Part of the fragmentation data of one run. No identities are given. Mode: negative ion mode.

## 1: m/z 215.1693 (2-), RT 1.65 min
194.9875/100
217.7947/73
166.9918/62
215.1658/57
171.1025/45
153.1284/45
125.8727/37
195.0072/27
128.9954/26
159.0421/25
197.1189/22
101.0599/19
96.9593/19
171.1388/17
125.0970/16
127.0759/16
182.8608/14
77.1845/13
153.0908/12
79.9236/11
123.0535/11
83.5056/10

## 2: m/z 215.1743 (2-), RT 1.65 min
194.9875/100
166.9919/65
125.8726/61
153.1280/60
171.1024/51
219.0920/50
128.9952/34
195.0064/32
125.0962/26
116.9949/21
159.0421/21
197.1178/20
60.5672/20
73.0288/19
127.0756/16
96.9590/14
139.3933/13
153.0908/12
105.3189/12
133.7582/12
59.0130/12
105.3103/11

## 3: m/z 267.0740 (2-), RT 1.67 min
135.0305/100
267.0740/44
98.9549/12
215.4862/5
98.9632/2
96.9591/2

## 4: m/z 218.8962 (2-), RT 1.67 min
174.9895/100
217.0287/70
199.0003/68
178.9927/53
198.9811/46
170.9868/38
175.0371/35
217.0548/31
190.9912/30
60.6502/19
171.0030/16
135.0240/15
132.9895/14
148.5069/13
56.7147/13
139.5995/13
62.5232/13
154.9921/12
136.4712/11

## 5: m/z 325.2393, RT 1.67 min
325.2382/100
281.2489/34
197.0275/26
307.2284/24
198.0354/14
183.0117/11
217.0423/8
217.0148/7
264.9906/6
304.9861/6
267.0742/6
284.9958/5
263.2393/5
73.0286/3
212.0516/3
256.9849/3
281.2161/3
230.0232/3
135.0296/2

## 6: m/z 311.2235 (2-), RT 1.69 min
311.2232/100
197.0277/20
293.2128/20
183.0117/18
215.6605/17
198.0358/10
290.9842/9
269.2142/6
72.0207/5
267.2337/4
239.2026/4
255.1968/4
184.0197/4
283.2294/3
60.7768/2
73.0285/2
267.1994/2

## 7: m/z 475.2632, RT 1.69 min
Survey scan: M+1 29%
475.2680/100
78.9581/41
269.0942/22
250.1904/11
205.1604/10
213.0141/9
249.1863/7
269.0638/6
207.1030/6
89.0234/4
59.9300/3
189.1283/3
65.0867/3
273.2017/3

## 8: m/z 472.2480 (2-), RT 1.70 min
275.2020/100
215.6770/34
78.9578/19
472.2486/13
60.7712/10
231.2126/9
171.0063/8
215.6515/7
452.0222/6
152.9955/6
59.0128/6
214.0479/4
216.7637/4
52.0264/4
196.0374/4
362.9914/4
79.3923/3
125.2400/3
118.4872/3
140.0109/3
56.7316/3

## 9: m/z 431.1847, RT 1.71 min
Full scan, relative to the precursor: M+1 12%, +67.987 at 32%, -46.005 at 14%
231.0753/100
199.0378/75
173.0582/50
411.0085/33
431.1864/26
390.9966/13
89.0235/12
355.1679/11
78.9583/11
371.0008/8
171.0544/8
223.9146/8
97.9084/7
211.0706/7
219.2496/7
125.0967/7
312.9968/7
52.0633/7

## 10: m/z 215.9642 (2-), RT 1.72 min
125.8726/100
219.0841/71
172.9922/48
60.5685/24
138.1615/17
149.7492/17
157.8623/17
174.3582/17
84.0517/16
97.8400/16
102.9447/16
59.9414/15

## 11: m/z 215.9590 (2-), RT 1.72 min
125.8727/100
172.9932/48
60.9215/41
228.8275/19
172.1464/18
154.1709/17

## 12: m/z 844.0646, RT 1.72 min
60.9168/100
702.0692/71
397.1474/39
212.8967/39

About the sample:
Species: Danio rerio
Instrument: Thermo Q Exactive HF-X Orbitrap
Study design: Lipidomics of skeletal muscle from zebrafish lacking Tango2, a gene mutated in human episodic rhabdomyolysis, compared with wild-type siblings. The study asks how Tango2 deficiency alters glycerolipid composition at the basal state.
Method: reversed phase C18, positive/negative switching, lipidomics
Material: muscle
Genotype: tango2 mutant
Time: 4 weeks
Sample: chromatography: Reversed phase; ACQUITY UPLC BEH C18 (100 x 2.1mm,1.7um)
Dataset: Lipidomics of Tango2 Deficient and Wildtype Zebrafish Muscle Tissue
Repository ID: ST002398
